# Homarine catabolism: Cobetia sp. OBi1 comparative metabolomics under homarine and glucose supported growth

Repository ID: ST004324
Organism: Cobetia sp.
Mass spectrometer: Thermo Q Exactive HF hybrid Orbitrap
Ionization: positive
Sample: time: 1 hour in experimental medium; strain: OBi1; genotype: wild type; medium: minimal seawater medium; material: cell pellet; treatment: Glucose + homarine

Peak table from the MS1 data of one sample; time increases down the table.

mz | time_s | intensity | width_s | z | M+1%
310.550 | 580 | 5.4e4 | 11 | - | -
344.042 | 581 | 7.3e4 | 14 | - | -
725.048 | 581 | 3.3e4 | 5 | - | -
471.556 | 581 | 2.8e4 | 6 | - | -
658.066 | 582 | 6.3e4 | 10 | - | -
503.051 | 582 | 6.0e4 | 13 | - | -
162.112 | 582 | 4.7e4 | 10 | - | -
91.030 | 582 | 4.3e4 | 78 | - | -
125.082 | 583 | 2.3e4 | 9 | - | -
124.039 | 584 | 9.7e4 | 16 | - | -
183.113 | 585 | 4.8e4 | 21 | - | -
766.093 | 585 | 2.0e4 | 10 | - | -
93.045 | 587 | 2.0e4 | 11 | - | -
196.007 | 587 | 1.7e4 | 10 | - | -
124.087 | 588 | 4.2e4 | 9 | - | -
186.185 | 588 | 1.3e4 | 41 | - | -
176.128 | 588 | 1.2e4 | 8 | - | -
132.056 | 588 | 9.5e3 | 11 | - | -
171.092 | 589 | 2.1e4 | 13 | - | -
171.084 | 589 | 2.1e4 | 55 | - | -
246.243 | 589 | 1.7e4 | 61 | - | -
275.278 | 589 | 1.2e4 | 54 | - | -
122.071 | 589 | 1.1e4 | 23 | - | -
192.138 | 589 | 1.1e4 | 14 | - | -
175.054 | 589 | 7.7e3 | 26 | - | -
198.011 | 590 | 2.3e4 | 10 | - | -
157.170 | 590 | 1.5e4 | 58 | - | -
351.032 | 590 | 1.3e4 | 5 | - | -
104.107 | 590 | 1.0e4 | 53 | - | -
217.107 | 590 | 9.1e3 | 46 | - | -
153.074 | 591 | 2.2e4 | 57 | - | -
360.150 | 591 | 1.2e4 | 55 | - | -
136.076 | 591 | 1.1e4 | 18 | - | -
155.010 | 591 | 1.0e4 | 8 | - | -
264.085 | 592 | 2.0e4 | 6 | - | -
156.102 | 592 | 1.3e4 | 27 | - | -
120.091 | 592 | 1.0e4 | 53 | - | -
256.264 | 592 | 9.2e3 | 14 | - | -
185.092 | 593 | 1.0e5 | 21 | 1 | 9
292.014 | 593 | 7.9e4 | 72 | - | -
338.342 | 593 | 7.7e4 | 61 | 1 | 25
124.076 | 593 | 5.5e4 | 16 | - | -
174.076 | 593 | 2.9e4 | 12 | - | -
152.057 | 593 | 2.9e4 | 15 | - | -
306.996 | 593 | 2.9e4 | 10 | - | -
350.122 | 593 | 2.9e4 | 7 | - | -
223.977 | 593 | 2.3e4 | 59 | - | -
257.153 | 593 | 2.1e4 | 5 | - | -
289.049 | 593 | 2.1e4 | 12 | - | -
275.135 | 593 | 2.0e4 | 11 | - | -
284.099 | 593 | 1.9e4 | 17 | - | -
73.040 | 593 | 1.8e4 | 70 | - | -
450.991 | 593 | 1.8e4 | 10 | - | -
244.118 | 593 | 1.7e4 | 29 | - | -
308.111 | 593 | 1.4e4 | 6 | - | -
176.962 | 593 | 1.3e4 | 10 | - | -
226.108 | 593 | 1.1e4 | 16 | - | -
164.136 | 593 | 1.0e4 | 13 | - | -
82.066 | 593 | 7.8e3 | 6 | - | -
198.098 | 594 | 3.7e4 | 5 | - | -
285.014 | 594 | 3.4e4 | 9 | - | -
515.091 | 594 | 3.3e4 | 7 | - | -
537.074 | 594 | 3.0e4 | 8 | - | -
348.980 | 594 | 2.2e4 | 8 | - | -
559.055 | 594 | 2.0e4 | 7 | - | -
493.108 | 594 | 1.3e4 | 5 | - | -
95.019 | 594 | 1.2e4 | 25 | - | -
148.112 | 594 | 8.4e3 | 48 | - | -
153.090 | 595 | 7.5e4 | 9 | - | -
182.033 | 595 | 3.1e4 | 14 | - | -
117.114 | 595 | 3.1e4 | 7 | - | -
89.035 | 595 | 2.4e4 | 57 | - | -
155.087 | 595 | 2.3e4 | 10 | - | -
480.128 | 595 | 2.2e4 | 8 | - | -
115.087 | 595 | 2.2e4 | 68 | - | -
472.973 | 595 | 1.3e4 | 8 | - | -
184.030 | 595 | 1.3e4 | 13 | - | -
502.110 | 595 | 1.3e4 | 6 | - | -
370.093 | 595 | 1.1e4 | 5 | - | -
680.480 | 595 | 9.2e3 | 44 | - | -
457.113 | 595 | 8.1e3 | 15 | - | -
325.035 | 596 | 6.9e4 | 9 | - | -
82.946 | 596 | 4.4e4 | 15 | - | -
284.197 | 596 | 2.8e4 | 53 | - | -
87.056 | 596 | 2.2e4 | 70 | - | -
184.058 | 596 | 2.0e4 | 9 | - | -
97.084 | 596 | 1.6e4 | 58 | - | -
206.040 | 596 | 1.5e4 | 9 | - | -
155.054 | 596 | 1.4e4 | 14 | - | -
130.050 | 596 | 1.3e4 | 7 | - | -
121.975 | 596 | 9.6e3 | 14 | - | -
350.978 | 596 | 9.5e3 | 5 | - | -
114.559 | 596 | 8.0e3 | 11 | - | -
126.055 | 596 | 7.9e3 | 15 | - | -
347.017 | 597 | 8.0e4 | 7 | - | -
250.051 | 597 | 4.2e4 | 42 | - | -
354.099 | 597 | 3.7e4 | 46 | - | -
96.922 | 597 | 3.0e4 | 16 | - | -
186.076 | 597 | 2.8e4 | 22 | - | -
106.053 | 597 | 2.7e4 | 8 | - | -
366.117 | 597 | 2.4e4 | 8 | - | -
312.041 | 597 | 2.1e4 | 47 | - | -
354.051 | 597 | 2.1e4 | 42 | - | -
187.144 | 597 | 2.0e4 | 31 | - | -
157.097 | 597 | 1.4e4 | 29 | - | -
346.055 | 597 | 1.3e4 | 14 | - | -
133.061 | 597 | 1.3e4 | 25 | - | -
113.046 | 597 | 1.2e4 | 52 | - | -
113.079 | 597 | 1.1e4 | 41 | - | -
398.994 | 598 | 2.2e4 | 25 | - | -
166.072 | 598 | 8.7e3 | 27 | - | -
85.040 | 598 | 8.1e3 | 7 | - | -
204.087 | 599 | 8.9e4 | 11 | 1 | 12
88.051 | 599 | 3.1e4 | 79 | - | -
178.072 | 599 | 2.9e4 | 20 | - | -
349.111 | 599 | 1.4e4 | 16 | - | -
338.056 | 599 | 1.2e4 | 42 | - | -
399.109 | 599 | 1.2e4 | 32 | - | -
174.096 | 599 | 1.1e4 | 12 | - | -
75.094 | 599 | 1.1e4 | 57 | - | -
226.180 | 599 | 9.6e3 | 39 | - | -
357.099 | 599 | 9.1e3 | 37 | - | -
126.137 | 599 | 8.3e3 | 11 | - | -
183.074 | 600 | 3.3e4 | 20 | - | -
134.081 | 600 | 2.7e4 | 21 | - | -
196.108 | 600 | 2.5e4 | 57 | - | -
370.046 | 600 | 2.1e4 | 12 | - | -
382.130 | 600 | 1.8e4 | 46 | - | -
140.071 | 600 | 1.7e4 | 12 | - | -
221.988 | 600 | 1.4e4 | 15 | - | -
185.128 | 600 | 1.1e4 | 42 | - | -
131.082 | 603 | 6.0e4 | 14 | - | -
292.035 | 603 | 1.6e4 | 26 | - | -
102.128 | 604 | 8.8e4 | 78 | - | -
127.073 | 604 | 5.7e4 | 75 | - | -
198.043 | 604 | 4.2e4 | 15 | - | -
112.076 | 604 | 2.9e4 | 68 | - | -
275.124 | 604 | 2.2e4 | 10 | - | -
206.103 | 604 | 1.4e4 | 15 | - | -
320.182 | 604 | 1.0e4 | 6 | - | -
121.063 | 604 | 8.5e3 | 12 | - | -
375.118 | 604 | 7.9e3 | 12 | - | -
180.003 | 605 | 1.8e4 | 14 | - | -
358.201 | 605 | 8.7e3 | 36 | - | -
294.952 | 606 | 1.7e4 | 37 | - | -
275.074 | 606 | 1.5e4 | 14 | - | -
297.106 | 606 | 1.1e4 | 8 | - | -
142.048 | 606 | 9.8e3 | 8 | - | -
135.048 | 607 | 2.7e4 | 45 | - | -
182.048 | 607 | 1.3e4 | 36 | - | -
552.871 | 607 | 1.2e4 | 36 | - | -
126.075 | 607 | 1.2e4 | 40 | - | -
202.069 | 607 | 1.2e4 | 23 | - | -
180.062 | 607 | 8.1e3 | 5 | - | -
385.099 | 608 | 8.5e3 | 12 | - | -
249.106 | 608 | 8.1e3 | 7 | - | -
272.970 | 609 | 4.2e4 | 41 | - | -
147.074 | 609 | 3.5e4 | 14 | - | -
236.073 | 609 | 2.0e4 | 44 | - | -
788.844 | 609 | 1.0e4 | 8 | - | -
143.094 | 610 | 2.2e4 | 21 | - | -
122.007 | 610 | 1.1e4 | 23 | - | -
205.068 | 611 | 6.1e4 | 13 | - | -
261.145 | 611 | 3.8e4 | 11 | - | -
129.041 | 611 | 2.2e4 | 17 | - | -
189.985 | 611 | 1.9e4 | 16 | - | -
247.166 | 611 | 1.6e4 | 23 | - | -
171.074 | 611 | 1.3e4 | 13 | - | -
432.239 | 611 | 1.0e4 | 24 | - | -
148.097 | 612 | 6.0e4 | 13 | - | -
233.063 | 612 | 2.4e4 | 20 | - | -
400.992 | 612 | 1.3e4 | 37 | - | -
218.937 | 612 | 1.2e4 | 25 | - | -
165.071 | 612 | 9.5e3 | 27 | - | -
151.035 | 612 | 9.4e3 | 42 | - | -
268.155 | 612 | 8.3e3 | 34 | - | -
154.025 | 612 | 7.8e3 | 12 | - | -
242.223 | 614 | 1.8e4 | 49 | - | -
348.070 | 614 | 9.5e3 | 16 | - | -
191.103 | 615 | 1.9e4 | 12 | - | -
118.123 | 615 | 1.8e4 | 58 | - | -
456.027 | 615 | 8.7e3 | 25 | - | -
128.071 | 616 | 5.7e4 | 13 | - | -
167.154 | 616 | 4.2e4 | 67 | - | -
810.133 | 616 | 3.2e4 | 16 | 1 | 37
125.038 | 616 | 2.8e4 | 44 | - | -
122.072 | 616 | 1.9e4 | 49 | - | -
278.903 | 616 | 1.8e4 | 24 | - | -
97.992 | 616 | 1.7e4 | 40 | - | -
140.959 | 616 | 1.6e4 | 28 | - | -
190.045 | 616 | 1.1e4 | 13 | - | -
300.976 | 616 | 9.6e3 | 12 | - | -
220.075 | 616 | 9.3e3 | 27 | - | -
278.995 | 616 | 9.1e3 | 20 | - | -
122.081 | 616 | 8.8e3 | 44 | - | -
151.097 | 616 | 8.1e3 | 42 | - | -
413.988 | 617 | 1.9e4 | 38 | - | -
253.148 | 617 | 7.8e3 | 15 | - | -
834.120 | 618 | 1.9e4 | 22 | - | -
789.179 | 618 | 1.4e4 | 16 | - | -
82.066 | 618 | 9.6e3 | 18 | - | -
78.956 | 620 | 1.5e4 | 32 | - | -
90.092 | 621 | 4.8e4 | 69 | - | -
400.888 | 621 | 1.9e4 | 35 | - | -
788.956 | 621 | 1.4e4 | 10 | - | -
228.048 | 621 | 1.1e4 | 10 | - | -
478.865 | 621 | 8.6e3 | 28 | - | -
128.954 | 622 | 7.4e4 | 27 | - | -
301.083 | 622 | 5.5e4 | 11 | - | -
144.928 | 622 | 1.8e4 | 27 | - | -
107.967 | 622 | 1.3e4 | 32 | - | -
202.964 | 622 | 7.9e3 | 7 | - | -
62.982 | 623 | 3.5e4 | 30 | - | -
323.065 | 624 | 1.7e4 | 13 | - | -
124.041 | 625 | 2.0e4 | 42 | - | -
101.060 | 625 | 1.1e4 | 24 | - | -
106.972 | 625 | 7.8e3 | 13 | - | -
313.996 | 626 | 3.6e4 | 40 | - | -
186.953 | 626 | 3.3e4 | 37 | - | -
263.074 | 626 | 2.1e4 | 15 | - | -
335.978 | 626 | 1.9e4 | 37 | - | -
474.894 | 626 | 1.6e4 | 37 | - | -
188.948 | 626 | 1.4e4 | 29 | - | -
115.095 | 626 | 1.1e4 | 57 | - | -
493.777 | 626 | 9.3e3 | 23 | - | -
210.930 | 626 | 8.8e3 | 22 | - | -
310.045 | 626 | 7.8e3 | 12 | - | -
177.087 | 627 | 3.2e4 | 13 | - | -
208.935 | 627 | 2.3e4 | 33 | - | -
181.997 | 627 | 1.8e4 | 35 | - | -
235.081 | 627 | 1.8e4 | 40 | - | -
384.119 | 627 | 1.7e4 | 10 | - | -
469.939 | 627 | 1.5e4 | 30 | - | -
117.066 | 627 | 1.4e4 | 57 | - | -
225.035 | 627 | 1.3e4 | 12 | - | -
312.117 | 627 | 9.2e3 | 9 | - | -
220.082 | 627 | 8.9e3 | 11 | - | -
206.028 | 627 | 8.5e3 | 12 | - | -
303.012 | 627 | 7.8e3 | 11 | - | -
203.139 | 628 | 7.9e4 | 11 | - | -
141.051 | 628 | 2.9e4 | 49 | - | -
203.041 | 628 | 1.5e4 | 19 | - | -
193.095 | 628 | 1.4e4 | 20 | - | -
97.065 | 628 | 1.3e4 | 52 | - | -
405.098 | 628 | 1.1e4 | 10 | - | -
73.085 | 628 | 1.1e4 | 49 | - | -
396.916 | 628 | 1.0e4 | 23 | - | -
222.950 | 628 | 9.1e3 | 17 | - | -
181.015 | 629 | 3.3e4 | 43 | - | -
384.008 | 629 | 8.0e3 | 6 | - | -
184.046 | 630 | 4.9e4 | 13 | - | -
165.051 | 630 | 4.4e4 | 15 | - | -
261.121 | 630 | 2.6e4 | 40 | - | -
214.984 | 630 | 1.9e4 | 23 | - | -
391.961 | 630 | 1.1e4 | 20 | - | -
260.161 | 631 | 7.5e4 | 14 | 1 | 15
193.002 | 631 | 6.0e4 | 43 | - | -
244.079 | 631 | 5.9e4 | 10 | - | -
281.030 | 631 | 5.0e4 | 9 | - | -
365.106 | 631 | 3.9e4 | 41 | - | -
385.004 | 631 | 3.2e4 | 10 | - | -
219.027 | 631 | 3.0e4 | 10 | - | -
307.027 | 631 | 2.7e4 | 8 | - | -
179.056 | 631 | 2.4e4 | 9 | - | -
209.013 | 631 | 2.4e4 | 39 | - | -
194.997 | 631 | 2.3e4 | 39 | - | -
302.071 | 631 | 1.3e4 | 8 | - | -
226.129 | 631 | 1.2e4 | 9 | - | -
166.059 | 631 | 1.2e4 | 38 | - | -
183.993 | 631 | 9.1e3 | 24 | - | -
261.058 | 632 | 6.7e4 | 8 | 1 | 12
198.097 | 632 | 5.7e4 | 11 | - | -
200.968 | 632 | 2.0e4 | 25 | - | -
178.059 | 632 | 1.6e4 | 13 | - | -
132.077 | 632 | 1.6e4 | 52 | - | -
141.983 | 632 | 1.4e4 | 35 | - | -
283.040 | 632 | 1.3e4 | 9 | - | -
140.037 | 632 | 9.5e3 | 22 | - | -
216.980 | 632 | 8.3e3 | 13 | - | -
186.043 | 632 | 8.0e3 | 5 | - | -
241.030 | 633 | 6.2e4 | 7 | - | -
261.108 | 633 | 5.0e4 | 13 | - | -
288.069 | 633 | 4.5e4 | 7 | - | -
283.090 | 633 | 2.6e4 | 10 | - | -
156.991 | 633 | 2.2e4 | 50 | - | -
339.264 | 633 | 2.0e4 | 52 | - | -
399.111 | 633 | 1.9e4 | 6 | - | -
109.076 | 633 | 1.4e4 | 60 | - | -
421.093 | 633 | 1.1e4 | 4 | - | -
164.092 | 633 | 1.0e4 | 15 | - | -
181.029 | 633 | 9.5e3 | 13 | - | -
79.990 | 633 | 9.1e3 | 42 | - | -
313.051 | 634 | 8.7e4 | 7 | - | -
429.016 | 634 | 1.2e4 | 35 | - | -
145.097 | 634 | 1.1e4 | 49 | - | -
89.080 | 635 | 4.6e4 | 66 | - | -
182.165 | 635 | 2.8e4 | 67 | - | -
509.111 | 635 | 2.3e4 | 4 | - | -
329.025 | 635 | 2.1e4 | 7 | - | -
374.100 | 635 | 1.4e4 | 9 | - | -
670.255 | 635 | 1.2e4 | 7 | - | -
397.974 | 635 | 9.6e3 | 19 | - | -
306.166 | 635 | 9.4e3 | 11 | - | -
256.264 | 635 | 8.3e3 | 33 | - | -
502.157 | 636 | 9.8e4 | 7 | 1 | 16
581.131 | 636 | 8.5e4 | 6 | 1 | 16
341.104 | 636 | 5.9e4 | 47 | - | -
259.148 | 636 | 3.7e4 | 54 | - | -
248.077 | 636 | 2.9e4 | 10 | - | -
176.092 | 636 | 2.8e4 | 23 | - | -
487.129 | 636 | 2.3e4 | 4 | - | -
266.087 | 636 | 2.2e4 | 9 | - | -
140.057 | 636 | 2.1e4 | 47 | - | -
125.108 | 636 | 2.0e4 | 67 | - | -
94.042 | 636 | 2.0e4 | 15 | - | -
179.049 | 636 | 2.0e4 | 30 | - | -
400.998 | 636 | 1.9e4 | 7 | - | -
112.087 | 636 | 1.8e4 | 65 | - | -
541.049 | 636 | 1.8e4 | 8 | - | -
150.027 | 636 | 1.5e4 | 55 | - | -
556.149 | 636 | 1.5e4 | 4 | - | -
165.071 | 636 | 1.2e4 | 12 | - | -
186.185 | 636 | 1.2e4 | 6 | - | -
253.148 | 636 | 1.1e4 | 9 | - | -
471.119 | 636 | 1.0e4 | 7 | - | -
452.980 | 636 | 8.9e3 | 6 | - | -
100.051 | 636 | 8.5e3 | 54 | - | -
223.097 | 637 | 5.6e4 | 72 | - | -
263.070 | 637 | 5.0e4 | 7 | - | -
352.117 | 637 | 4.6e4 | 15 | - | -
149.014 | 637 | 3.6e4 | 49 | - | -
269.035 | 637 | 3.0e4 | 37 | - | -
180.045 | 637 | 2.2e4 | 36 | - | -
92.071 | 637 | 2.2e4 | 56 | - | -
177.033 | 637 | 1.8e4 | 15 | - | -
339.140 | 637 | 1.6e4 | 11 | - | -
195.122 | 637 | 1.6e4 | 61 | - | -
183.010 | 637 | 1.3e4 | 36 | - | -
188.128 | 637 | 1.1e4 | 13 | - | -
370.963 | 637 | 8.9e3 | 33 | - | -
126.092 | 637 | 7.8e3 | 30 | - | -
261.145 | 638 | 9.4e4 | 10 | - | -
100.113 | 638 | 6.9e4 | 64 | - | -
132.066 | 638 | 4.3e4 | 10 | - | -
637.125 | 638 | 3.9e4 | 19 | - | -
313.144 | 638 | 2.6e4 | 59 | - | -
103.087 | 638 | 2.4e4 | 63 | - | -
168.033 | 638 | 2.4e4 | 11 | - | -
575.121 | 638 | 2.1e4 | 16 | - | -
112.051 | 638 | 2.0e4 | 62 | - | -
158.081 | 638 | 2.0e4 | 19 | - | -
185.042 | 638 | 1.7e4 | 5 | - | -
849.203 | 638 | 1.7e4 | 5 | - | -
270.148 | 638 | 1.5e4 | 7 | - | -
86.097 | 638 | 1.5e4 | 60 | - | -
129.102 | 638 | 1.4e4 | 27 | - | -
270.119 | 638 | 1.1e4 | 6 | - | -
104.037 | 638 | 1.0e4 | 57 | - | -
141.066 | 638 | 8.8e3 | 15 | - | -
176.103 | 638 | 8.7e3 | 12 | - | -
372.150 | 639 | 1.0e5 | 10 | 1 | 16
369.046 | 639 | 8.6e4 | 21 | 1 | 15
114.055 | 639 | 4.8e4 | 23 | - | -
157.134 | 639 | 3.8e4 | 72 | - | -
340.036 | 639 | 3.6e4 | 10 | - | -
495.113 | 639 | 3.1e4 | 8 | - | -
241.155 | 639 | 3.1e4 | 5 | - | -
436.112 | 639 | 3.0e4 | 8 | - | -
130.086 | 639 | 2.6e4 | 64 | - | -
342.169 | 639 | 2.2e4 | 8 | - | -
180.982 | 639 | 2.1e4 | 42 | - | -
101.108 | 639 | 2.1e4 | 65 | - | -
257.153 | 639 | 1.7e4 | 11 | - | -
135.102 | 639 | 1.7e4 | 10 | - | -
156.150 | 639 | 1.3e4 | 10 | - | -
381.062 | 639 | 1.3e4 | 8 | - | -
105.068 | 639 | 1.1e4 | 50 | - | -
128.082 | 639 | 1.1e4 | 12 | - | -
273.254 | 639 | 9.7e3 | 43 | - | -
215.088 | 639 | 9.6e3 | 8 | - | -
213.093 | 639 | 9.2e3 | 9 | - | -
171.186 | 639 | 8.9e3 | 43 | - | -
115.051 | 639 | 8.7e3 | 17 | - | -
399.161 | 640 | 7.9e4 | 10 | - | -
89.071 | 640 | 1.9e4 | 55 | - | -
60.058 | 641 | 9.6e4 | 11 | - | -
330.140 | 641 | 8.4e4 | 11 | - | -
225.207 | 641 | 3.7e4 | 64 | - | -
91.053 | 641 | 3.2e4 | 11 | - | -
277.199 | 641 | 2.9e4 | 59 | - | -
827.215 | 641 | 2.5e4 | 11 | 1 | 50
95.050 | 641 | 1.9e4 | 63 | - | -
71.050 | 641 | 1.8e4 | 14 | - | -
494.117 | 641 | 1.7e4 | 7 | - | -
108.081 | 641 | 1.6e4 | 59 | - | -
123.081 | 641 | 1.6e4 | 12 | - | -
107.071 | 641 | 1.0e4 | 55 | - | -
114.111 | 642 | 2.8e4 | 72 | - | -
148.060 | 642 | 2.8e4 | 21 | - | -
170.118 | 642 | 1.9e4 | 30 | - | -
